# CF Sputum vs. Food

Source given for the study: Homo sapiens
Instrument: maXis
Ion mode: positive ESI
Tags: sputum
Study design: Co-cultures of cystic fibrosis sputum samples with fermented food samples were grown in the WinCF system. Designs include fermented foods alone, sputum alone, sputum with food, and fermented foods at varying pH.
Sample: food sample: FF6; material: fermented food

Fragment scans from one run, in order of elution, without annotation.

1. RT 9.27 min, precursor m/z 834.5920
strong (>30%): 184.0726
medium (5-30%): 81.1162 89.0630 166.0609 185.0755 186.0736 196.1080 262.0547 293.1863 295.1608 304.0873 560.5030 577.5262 578.5277 624.5782 651.5436 832.6133 834.6010

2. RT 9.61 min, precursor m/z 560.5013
strong (>30%): 560.5007
medium (5-30%): 95.0859 121.0625 125.0937 214.1305 401.1968 482.3663 496.3494 558.4197 558.5042 558.5472
weak (<5%): 118.0846 150.0894 151.0724 152.0611 184.0320 299.2296 504.3636

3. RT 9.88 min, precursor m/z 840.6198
strong (>30%): 184.0732
medium (5-30%): 124.9975 185.0788 255.2318 596.3063 651.4851 782.5669 783.5679 838.5779 840.6254
weak (<5%): 148.1138 263.0510 297.1031 298.1685 390.1304 577.5255 786.5790 838.6403

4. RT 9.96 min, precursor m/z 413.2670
strong (>30%): 301.1386 411.3421
medium (5-30%): 96.0849 115.0714 150.0602 157.1004 165.1667 184.0697 218.0696 326.1668 353.3399 373.1841 374.3254 381.3228 394.3228 395.2905 411.4103 413.2618

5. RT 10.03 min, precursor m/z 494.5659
strong (>30%): 494.5657
weak (<5%): 86.0683 118.0825 137.1314 166.1312 173.1288 197.1059 242.2873 269.2100 270.2677 270.3130 271.3134 272.3059 354.3317 362.1994 369.7359 406.3656 492.3436

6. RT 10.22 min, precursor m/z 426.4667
strong (>30%): 214.1808 244.2640 324.3263 426.4652
medium (5-30%): 83.0874 105.0696 111.1141 151.1188 171.1207 198.2181 213.0208 223.2100 226.2525 254.2809 257.2233 369.2009 424.4132 424.4954

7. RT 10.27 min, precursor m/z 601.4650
strong (>30%): 124.0864 601.4675
medium (5-30%): 86.1015 87.1171 97.0949 118.0890 123.1150 199.0727 225.0821 343.2248 359.2957 376.3433 391.3245 457.3646 483.7690 553.4176 553.4633 556.4816

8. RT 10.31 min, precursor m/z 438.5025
strong (>30%): 438.5040
medium (5-30%): 105.0696 109.0970 123.0840 132.1042 149.1363 152.0856 161.0439 184.1831 187.1299 214.2527 227.1414 229.1802 235.2078 296.2596 299.3431 324.3096 356.2688

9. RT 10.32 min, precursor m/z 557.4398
strong (>30%): 557.4399
medium (5-30%): 121.0647 134.0667 165.1207 177.1114 198.1034 211.1882 233.0877 263.2647 270.2601 272.2320 291.2307 298.3116 481.4194 497.7055 513.3901 554.5524 555.5513

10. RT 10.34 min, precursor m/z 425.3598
strong (>30%): 244.2633 324.3245 425.3594
medium (5-30%): 81.0553 95.0568 163.0428 188.9999 202.1385 226.2525 254.2827 267.2565 279.2460 281.0960 335.3342 343.1987 347.3467 360.0645 390.3457

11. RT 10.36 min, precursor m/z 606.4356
strong (>30%): 264.2694 322.1656 323.1660 606.4332
medium (5-30%): 124.0973 184.0721 227.0883 250.2509 276.1606 277.1641 304.1625 305.1577 435.2930 547.4221 603.4297 603.5034 603.5238 604.4976

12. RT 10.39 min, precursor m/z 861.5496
strong (>30%): 415.1757 471.2385 472.2384 527.2971 528.3018
medium (5-30%): 219.1734 323.1860 416.1792 563.2299 564.2389 581.2372 582.2466 603.5242 620.2896 637.2994 675.3484 733.4184 861.5541

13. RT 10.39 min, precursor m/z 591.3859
strong (>30%): 213.0742 252.2685 264.2679 282.2774 591.3878
medium (5-30%): 101.0727 110.0687 111.0762 124.0894 140.1081 149.0567 183.0622 193.1984 265.2762 292.2974 479.2620 576.5748 588.4669

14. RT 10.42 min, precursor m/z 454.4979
strong (>30%): 454.4999
medium (5-30%): 91.0519 96.0927 109.0998 135.1114 177.1353 198.2224 202.2122 226.2480 230.2477 254.2789 256.2647 258.2747 291.2784 413.2710 436.4858 437.4854 437.5276

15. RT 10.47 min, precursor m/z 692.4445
strong (>30%): 205.0901 213.1429 251.0911 253.1123 269.1011 325.1644 519.2988 579.3085 631.4224 689.4937 690.5104 692.4442
medium (5-30%): 124.0843 148.0533 187.0649 187.0839 204.0880 307.2676

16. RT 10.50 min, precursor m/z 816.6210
strong (>30%): 184.0733
medium (5-30%): 185.0739 758.5734 814.6318
weak (<5%): 104.1042 194.1618 227.2009 280.0847 308.2581 400.0994 522.5980 535.2682 757.4581 759.5734 760.5701 812.6068 813.6204 814.5942

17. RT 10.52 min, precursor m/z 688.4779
strong (>30%): 223.0946 251.0911 269.1027 325.1683 631.4191 688.4827
medium (5-30%): 187.0766 205.0850 233.0807 241.0749 252.0972 279.1566 326.1743 459.2712 549.4890 579.3973 685.4443 686.4596

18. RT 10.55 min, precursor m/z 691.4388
strong (>30%): 251.0888 631.4188 688.4742 689.4800 691.4389
medium (5-30%): 150.9136 205.0878 223.0959 233.0765 234.0810 252.0942 269.1037 270.1074 325.1648 327.1712 519.2952 572.3936 576.3487

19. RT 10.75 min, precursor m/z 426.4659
strong (>30%): 324.3251 426.4679
medium (5-30%): 111.1162 123.1183 127.0757 135.1159 151.1503 179.1062 201.0237 220.2116 226.2494 240.2001 244.2610 267.0615 268.3104 287.1774 325.3307 410.4065

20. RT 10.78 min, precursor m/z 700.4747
strong (>30%): 184.0723 700.4729
medium (5-30%): 185.0771 260.1647 274.1454 320.1492 321.1552 337.2650 350.1597 588.3512 640.4528 698.5780
weak (<5%): 165.0542 233.1059 247.1757 283.2531 605.5394 697.5276

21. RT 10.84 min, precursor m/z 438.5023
strong (>30%): 438.5026
medium (5-30%): 86.0946 132.1012
weak (<5%): 84.0896 85.0988 87.0982 109.1008 123.1157 150.1351 229.1041 240.2670 251.1975 259.2443 293.1834 361.3052 380.1148 390.3482 436.3228

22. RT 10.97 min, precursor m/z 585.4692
strong (>30%): 585.4697
medium (5-30%): 105.0695 121.0712 132.1081 143.0791 151.1138 242.2809 252.2690 254.1051 264.2699 282.2802 284.2966 299.3181 316.1034 522.6035 538.5773 583.4648 583.5914

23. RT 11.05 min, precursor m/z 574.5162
strong (>30%): 574.5128
medium (5-30%): 121.0690 124.0907 131.0751 181.0829 197.0945 219.1420 238.1955 251.2266 256.2739 280.0303 280.3365 313.2823 389.3094 527.3812 530.4716 532.4192 536.5699

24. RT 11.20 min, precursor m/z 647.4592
strong (>30%): 264.2672 647.4586
medium (5-30%): 126.0781 166.0935 194.8571 262.2514 263.2481 264.3148 265.2700 282.2811 313.2804 347.1742 618.9461 628.6014 628.6471 644.5607 644.5974 645.4699

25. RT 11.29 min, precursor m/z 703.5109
strong (>30%): 184.0725 264.2684 703.5119
medium (5-30%): 124.9986 140.0141 185.0788 213.1366 252.2633 253.0721 265.2720 282.2815 520.5105 521.5179 591.3840 592.3923 682.5549 701.5046 701.5674

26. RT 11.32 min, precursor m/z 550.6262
strong (>30%): 550.6282
medium (5-30%): 91.0550 252.2683 264.2687 278.2792 282.2825 548.4387 548.5825
weak (<5%): 152.1051 236.7926 310.3130 311.2942 419.7859 426.3399 445.3244 487.4788 492.5545 547.5189

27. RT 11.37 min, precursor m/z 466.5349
strong (>30%): 466.5349
medium (5-30%): 86.0350 95.0819 101.0698 116.0563 123.0455 151.1260 161.0967 192.1004 211.0811 244.2745 268.1702 273.2954 275.2805 299.1571 370.3166 395.3399 406.3571

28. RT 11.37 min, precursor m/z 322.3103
strong (>30%): 322.3121
medium (5-30%): 79.0562 97.0537 101.0658 109.0970 110.0625 111.0679 126.0984 148.0578 159.0796 163.1468 165.9645 172.0396 202.0452 205.1624 241.1096 259.2099 282.1733

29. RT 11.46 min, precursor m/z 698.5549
strong (>30%): 253.0707
medium (5-30%): 56.0169 165.0822 181.0489 184.0777 191.0683 207.0631 235.0587 254.0786 264.2803 271.0768 309.1341 327.1431 328.1433 439.2583 440.2755 567.3260 679.4407

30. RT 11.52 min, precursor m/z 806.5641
strong (>30%): 184.0743
medium (5-30%): 84.0772 86.0923 117.0932 146.9812 185.0760 186.1579 255.2286 282.1138 323.2941 366.1952 519.3740 526.3274 605.5585 623.4982 747.4934 751.5320 806.5691

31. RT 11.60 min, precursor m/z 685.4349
strong (>30%): 685.4352
medium (5-30%): 117.0674 133.0870 150.1091 181.0592 208.0687 240.1851 247.1698 280.2672 295.1224 351.3189 355.0679 371.3012 382.1503 618.5235 619.5219 682.4340 683.5944

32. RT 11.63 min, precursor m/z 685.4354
strong (>30%): 685.4364
medium (5-30%): 115.1120 155.1087 219.2103 223.8434 249.2086 253.0723 268.1905 288.2303 317.2857 355.0681 376.2512 426.3333 429.0871 517.3965 665.4611 683.5742 683.6306

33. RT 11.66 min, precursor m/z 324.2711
strong (>30%): 324.2748
medium (5-30%): 97.1026 106.0437 107.0852 112.0199 124.1172 126.0358 148.0578 154.0770 155.0711 168.0865 184.1154 185.0877 209.0413 217.1602 221.1062 227.1382 240.1247

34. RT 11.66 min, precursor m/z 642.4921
strong (>30%): 181.0484 235.0621 253.0693
medium (5-30%): 153.0602 191.0741 207.0695 209.0762 229.0688 295.2812 309.1307 311.2940 317.2423 343.2279 383.2045 510.0602 604.5376 639.4754 639.5125

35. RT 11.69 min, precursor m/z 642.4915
strong (>30%): 181.0481 213.0741 253.0691
medium (5-30%): 139.0722 178.8133 185.0820 195.0650 207.0635 208.0621 209.0768 210.9422 225.0777 235.0602 247.2063 265.3128 309.1382 328.8061 639.4916

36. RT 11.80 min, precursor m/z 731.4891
strong (>30%): 686.4374 687.4400
medium (5-30%): 98.9823 141.8760 184.0741 295.3015 405.4918 587.5440 607.3908 635.1682 685.4356 687.5399 688.4432 689.4324 728.5815
weak (<5%): 121.1039 306.2722 664.5656

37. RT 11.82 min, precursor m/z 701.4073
strong (>30%): 184.0731 701.4119
medium (5-30%): 100.1107 133.0831 155.0165 167.1418 169.1937 250.1844 311.2972 349.1414 349.1934 378.2613 440.2165 457.4143 562.5220 591.3747 685.4338 699.5584

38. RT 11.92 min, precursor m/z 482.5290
strong (>30%): 480.5525 482.5292
medium (5-30%): 93.0711 97.1027 101.0739 157.1202 226.2511 237.1599 242.2845 245.1112 254.2876 255.2944 256.2710 257.1150 283.3268 288.0709 301.2480 465.5287

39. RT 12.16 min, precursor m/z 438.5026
strong (>30%): 438.5018
medium (5-30%): 100.0729 109.1030 127.1135 135.0462 138.1320 146.1048 150.0256 150.1255 157.1322 164.0796 175.1455 214.2579 215.2552 224.7772 242.2402 307.2071 352.6861

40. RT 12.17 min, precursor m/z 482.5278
strong (>30%): 480.5508 482.5290
medium (5-30%): 85.1026 110.0687 194.0946 213.1567 213.2438 226.2567 230.2463 254.2836 258.2813 282.3189 305.2177 432.8117 464.5151 470.5291 479.4199 480.4443

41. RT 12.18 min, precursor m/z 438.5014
strong (>30%): 438.5001
medium (5-30%): 124.0817 137.0985 141.1594 203.1031 214.2435 215.2514 233.1510 243.1416 243.1788 252.2766 270.3194 279.0828 341.2602 377.2646 406.3927 436.3983 436.4337

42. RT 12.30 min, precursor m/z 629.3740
strong (>30%): 629.3746
medium (5-30%): 119.0828 137.0571 167.1399 179.1466 204.1421 267.1011 318.2177 351.2446 497.2737 498.2743 527.4741 553.3282 561.5301 597.4771 627.4955 627.5309 627.5621

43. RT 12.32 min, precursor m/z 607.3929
strong (>30%): 439.2003 495.2670 496.2710
medium (5-30%): 130.1623 159.1127 184.0756 253.2511 291.8457 327.0724 351.2643 383.1424 440.2088 478.3550 529.4895 551.3292 552.8171 605.4317 607.3972

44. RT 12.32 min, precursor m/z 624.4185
strong (>30%): 264.2704 313.2720 439.2048 495.2659 496.2657 551.3284 607.3932
medium (5-30%): 97.1030 111.0830 221.1543 222.1190 291.2721 440.2062 552.3339 552.3754 603.5302 608.3994 622.0377

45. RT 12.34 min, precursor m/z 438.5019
strong (>30%): 438.5025
medium (5-30%): 83.0487 93.0693 95.0860 97.0716 107.0847 110.1044 124.0864 149.0611 149.1364 179.1304 227.1446 241.2027 260.1617 263.1682 278.0949 376.0890 381.3578

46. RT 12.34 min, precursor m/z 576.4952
strong (>30%): 576.4929
medium (5-30%): 95.0899 124.1020 132.0764 183.1434 213.2153 253.1400 270.2908 305.2394 332.2621 420.2224 501.5048 512.3668 532.3329 536.5747 537.5841 561.5859 573.4850

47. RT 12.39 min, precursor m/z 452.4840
strong (>30%): 452.4819
medium (5-30%): 88.0772 101.0740 102.0898 109.1034 123.0920 167.1475 169.1244 183.1649 198.2211 228.2361 229.2346 244.2594 256.2631 312.3267 375.4109 382.1346 413.2631

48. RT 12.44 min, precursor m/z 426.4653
strong (>30%): 81.0696 426.4675
medium (5-30%): 85.0999 109.1012 121.1018 137.1359 163.1824 198.2225 199.2211 233.1512 252.0717 254.2825 266.1169 289.1749 324.3287 408.4602 424.4110 424.4604

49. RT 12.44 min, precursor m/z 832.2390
strong (>30%): 184.0731 299.0596 355.0706
medium (5-30%): 171.0971 221.0820 225.0788 239.0953 264.2681 281.0537 282.2835 300.0660 342.0110 356.0695 357.0641 358.0679 415.0348 416.0418 430.0858

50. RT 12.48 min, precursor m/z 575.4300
strong (>30%): 575.4253
medium (5-30%): 107.0556 123.1252 124.0932 149.1316 198.0869 222.1573 228.1766 314.3184 463.3029 464.2931 503.5906 528.4695 531.5128 536.5788 537.5769 573.4568 573.4880

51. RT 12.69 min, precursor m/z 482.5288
strong (>30%): 480.5501 482.5288
medium (5-30%): 226.2518 230.2479 240.2739 242.2831 245.2263 254.2834 255.2886 258.2812 282.3128 283.3188 464.5202 465.5249
weak (<5%): 81.0715 85.1009 106.0733 256.3022

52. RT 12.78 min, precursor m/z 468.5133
strong (>30%): 214.2528 466.5369 468.5156
medium (5-30%): 83.0831 95.0840 116.0545 149.1371 172.1180 193.1574 195.0961 199.2298 201.1057 240.2671 254.2792 255.2792 427.1781 451.5084 466.2926

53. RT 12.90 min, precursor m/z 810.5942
strong (>30%): 146.9818 184.0732
medium (5-30%): 75.9241 86.0996 104.1080 107.8899 133.0901 149.0488 208.0310 489.3633 534.2632 535.2629 626.4468 627.5209 643.5323 668.5504 807.4937 810.5923

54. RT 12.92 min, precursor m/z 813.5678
strong (>30%): 184.0727 207.9975 535.2651 813.5685
medium (5-30%): 120.9686 185.0746 226.0285 265.2523 318.3202 534.2670 535.3140 536.2704 605.5482 634.3083 675.5330 751.5266 810.5946 810.6408

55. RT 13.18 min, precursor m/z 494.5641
strong (>30%): 494.5636
medium (5-30%): 124.0815 129.0978 144.0074 162.9991 166.1049 184.0772 238.2193 255.2590 270.3203 295.1574 378.1988 379.2109
weak (<5%): 89.0608 135.0047 243.2894 305.1581 492.1449

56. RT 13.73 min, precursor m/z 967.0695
strong (>30%): 922.0119
medium (5-30%): 209.1823 540.2777 638.7710 690.2856 715.4808 761.0166 762.5254 764.8380 788.1349 791.8951 791.9622 800.7354 820.0940 829.5422 922.0848 923.0231 924.1581
